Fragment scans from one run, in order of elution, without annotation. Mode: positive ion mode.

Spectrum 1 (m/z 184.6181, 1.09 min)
110.0709	100
138.0675	19
166.0614	18
163.9418	16
159.9686	15
172.9787	15
156.0793	14
167.0470	13
121.0988	13
117.9273	12

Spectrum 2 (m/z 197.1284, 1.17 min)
197.1307	100
169.1300	14
120.0799	14
141.9555	12
126.0426	10
155.0784	10
135.9771	10
149.0316	9
130.1041	9
84.0798	9

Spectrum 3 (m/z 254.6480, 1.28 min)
110.0707	100
86.0948	93
235.1212	78
129.1032	47
157.1367	33
84.0788	31
227.1162	30
253.1182	19
164.9507	17
166.0573	17

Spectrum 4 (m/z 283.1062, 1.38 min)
283.1081	100
129.1024	18
86.0959	16
122.0752	14
240.0738	14
194.0825	13
85.9763	13
265.8773	12
110.0666	11
149.0488	11

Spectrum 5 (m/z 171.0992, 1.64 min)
171.0987	100
150.0130	14
86.1074	9
86.0918	8
143.1104	8
139.9380	5
153.0964	5
124.9913	4
152.1436	4
97.0797	3

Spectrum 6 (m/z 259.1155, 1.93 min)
259.1176	100
84.0790	26
86.0950	24
129.1019	16
136.0778	15
142.0691	15
227.1412	13
130.0679	13
196.1322	12
75.0550	11

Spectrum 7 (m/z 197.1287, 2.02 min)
169.1320	100
86.0605	81
154.0911	71
85.0290	62
170.1340	55
151.0266	52
85.0429	48
126.9523	48
154.0726	40
93.0430	36

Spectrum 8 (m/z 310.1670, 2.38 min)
244.1650	100
104.0521	77
217.1338	16
84.0800	14
147.1124	13
120.0794	12
245.1478	12
245.1313	11
129.1016	11
226.1551	9

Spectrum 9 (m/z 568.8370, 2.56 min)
230.1131	100
226.1184	23
231.1147	10
129.1018	10
339.2025	8
213.0872	8
198.1242	7
468.2456	6
86.0956	6
84.0801	5

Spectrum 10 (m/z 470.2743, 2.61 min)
229.1548	100
155.0815	18
404.7263	16
127.0861	16
342.2049	15
230.1586	11
390.7302	9
356.2010	8
405.2289	7
342.7043	7

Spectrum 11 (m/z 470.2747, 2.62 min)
229.1549	100
155.0819	20
127.0862	19
342.2035	19
404.7271	13
230.1588	11
390.7299	10
356.2012	8
405.2270	7
342.7044	7

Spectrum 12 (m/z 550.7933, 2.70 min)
230.1138	100
136.0753	29
155.0813	20
365.2185	19
235.1440	16
217.1343	14
337.2243	13
231.1166	12
183.1494	10
213.0875	9

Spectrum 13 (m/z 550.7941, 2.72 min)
230.1142	100
136.0756	26
365.2188	18
155.0815	16
235.1449	15
337.2249	11
217.1344	11
231.1168	11
183.1499	9
213.0874	8

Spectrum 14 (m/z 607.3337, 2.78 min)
230.1130	100
136.0752	16
213.1593	13
155.0811	12
231.1172	11
185.1646	11
217.1336	10
365.2165	10
213.0865	9
183.1493	8

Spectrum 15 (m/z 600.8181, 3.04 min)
383.2303	100
229.1555	78
120.0788	36
86.0950	30
411.2203	26
136.0765	22
127.0828	18
313.1587	14
230.1667	14
217.1352	13

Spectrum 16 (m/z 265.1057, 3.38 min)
265.1053	100
153.0514	16
116.9993	8
171.0657	6
154.0533	5
253.0478	5
166.0561	5
166.0898	5
202.0778	5
136.1018	5

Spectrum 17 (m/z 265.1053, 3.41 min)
265.1055	100
224.1261	74
233.1283	40
242.1332	28
215.1192	19
152.0673	12
130.0510	8
82.9785	8
154.0754	8
163.0819	8

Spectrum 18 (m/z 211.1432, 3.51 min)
211.1406	100
183.1508	25
86.0962	25
155.1650	19
154.0704	16
192.1487	15
98.0558	14
185.1634	13
114.0865	12
169.0838	11

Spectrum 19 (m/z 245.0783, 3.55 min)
245.0780	100
120.0798	10
154.0724	6
238.0677	4
183.1490	3
234.1059	3
173.9815	3
84.0421	3
95.0811	3
174.1288	3

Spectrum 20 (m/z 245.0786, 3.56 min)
245.0799	100
120.0766	35
154.0743	14
225.1249	12
214.1359	9
118.0645	9
197.1326	8
230.0342	7
233.0453	7
215.0812	7

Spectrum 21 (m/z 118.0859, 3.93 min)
118.0859	100
77.9915	8

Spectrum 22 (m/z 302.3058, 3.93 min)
302.3071	100
88.0749	7
84.0509	7
282.0994	7
198.9894	6
265.1119	6
193.0173	6
279.0387	5
106.0854	5
112.0745	4

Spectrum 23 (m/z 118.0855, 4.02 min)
118.0851	100
116.9311	12
117.0515	11
117.9558	7

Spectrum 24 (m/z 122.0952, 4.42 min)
105.0703	100
122.0957	27
80.0608	8
119.0142	7
109.0320	6

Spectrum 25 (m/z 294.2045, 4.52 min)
294.2062	100
190.0787	13
283.0296	12
101.9837	10
117.9978	9
267.1428	9
194.9163	8
272.0356	8
130.9311	8
223.1642	8

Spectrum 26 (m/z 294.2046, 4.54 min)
294.2068	100
237.2176	13
117.9589	11
232.0845	11
247.1651	9
115.0772	8
120.0742	8
124.0846	8
129.0835	8
286.1268	4

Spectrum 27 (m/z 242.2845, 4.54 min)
242.2858	100
152.1863	12
208.0407	9
85.1040	9
86.0958	8
197.9764	8
112.0715	7
156.1035	6
169.0945	6
195.0850	6

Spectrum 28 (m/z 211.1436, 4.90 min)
211.1456	100
154.0748	24
98.0599	19
183.1415	15
99.0620	7
125.9874	7
86.0955	7
151.9119	6
123.0427	6
135.9017	6

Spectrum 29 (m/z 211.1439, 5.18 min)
211.1415	100
86.0952	25
184.1527	7
140.1414	6
183.1405	5
165.9875	5
116.1130	4
168.9763	4
98.0571	3

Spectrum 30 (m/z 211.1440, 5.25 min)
211.1457	100
154.0728	12
98.0568	12
183.1535	10
114.0919	8
86.0928	6
209.1270	5
183.0668	5
121.0996	3
142.0757	3

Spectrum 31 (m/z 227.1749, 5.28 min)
86.0922	100
154.1599	100
176.0086	79
125.0706	77
143.9959	77
189.9911	77
126.0879	74
192.1071	74
116.0273	63
182.1391	58

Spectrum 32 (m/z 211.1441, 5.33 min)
211.1457	100
86.0963	20
125.0959	14
183.1617	10
138.1258	8
98.0493	7
169.9185	7
167.1136	6
179.0461	6
143.9985	5

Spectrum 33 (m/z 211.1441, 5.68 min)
211.1457	100
86.0947	18
185.1672	16
154.0764	14
125.0654	10
189.1246	10
149.1066	9
169.0674	9
152.0801	8
83.0212	6

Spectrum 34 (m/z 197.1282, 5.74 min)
197.1297	100
154.0744	18
140.9429	11
183.0863	10
177.9724	8
124.1124	7
136.0804	5
136.1106	3

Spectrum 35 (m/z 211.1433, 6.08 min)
211.1454	100
86.0958	20
189.0897	8
184.1515	6
185.1729	6
183.1521	5
208.0959	5
111.0450	4
165.1065	4
87.0928	4

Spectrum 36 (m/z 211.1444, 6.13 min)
211.1456	100
86.0964	55
114.0877	11
193.9521	11
106.0264	9
98.0704	8
178.9718	8
139.1281	8
95.0790	6

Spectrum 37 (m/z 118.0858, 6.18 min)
118.0836	100
76.9315	4

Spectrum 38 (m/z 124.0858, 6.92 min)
124.0849	100
106.0458	5
115.9641	4
83.0580	4
101.9453	4
105.8487	2

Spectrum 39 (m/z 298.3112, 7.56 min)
298.3132	100
220.8786	8
296.3003	8
119.0413	7
155.0823	6
255.2770	6
189.1046	6
218.0760	6
243.9050	6
198.8873	6

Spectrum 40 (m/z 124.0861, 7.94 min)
124.0862	100
106.0578	4

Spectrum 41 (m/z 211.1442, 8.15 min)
211.1459	100
87.1020	15
86.0998	10
98.0599	9
143.1133	7
151.1095	6
154.0741	5
153.0766	4
115.0909	4
145.1023	4

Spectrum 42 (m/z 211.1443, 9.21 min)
211.1454	100
98.0597	10
153.1559	7
153.0751	6
121.0715	4
130.0618	4
193.1186	4
193.1651	4
86.0967	4
150.0611	4

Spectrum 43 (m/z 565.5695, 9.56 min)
282.2809	100
310.3121	94
565.5699	85
327.3382	61
299.3057	54
309.3275	33
281.2958	31
311.3156	26
283.2841	20
328.3419	12

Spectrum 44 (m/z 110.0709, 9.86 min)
110.0694	100
97.0099	19
97.9989	16
78.9982	11
82.0676	10
88.0073	10
81.0715	9
83.0565	7
93.0424	7

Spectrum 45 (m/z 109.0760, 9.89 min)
109.0758	100
108.0805	10
108.0569	4

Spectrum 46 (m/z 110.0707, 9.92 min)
110.0690	100
88.0064	19
87.0027	10

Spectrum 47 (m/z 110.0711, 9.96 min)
110.0728	100
100.9212	12
97.0092	12
97.0762	7
96.9661	6
97.1068	6

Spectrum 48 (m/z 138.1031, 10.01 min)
138.1045	100
97.0803	12
123.0544	8
109.0760	6
81.0333	5
80.0484	5
110.0709	5

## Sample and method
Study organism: Homo sapiens
Acquired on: maXis
Preparation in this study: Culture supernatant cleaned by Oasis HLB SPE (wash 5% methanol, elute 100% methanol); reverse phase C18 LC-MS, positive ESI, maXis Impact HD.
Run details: medium: brain heart infusion broth; material: culture supernatant; extract: SPE, 100% methanol elution; strain: Peptoniphilus lacrimalis DNF00528; method: C18 reverse phase, positive ESI, maXis Impact HD; setting: anaerobic
Project: HMP cultures full set
Tags: bacteria, cultures, gut
Accession: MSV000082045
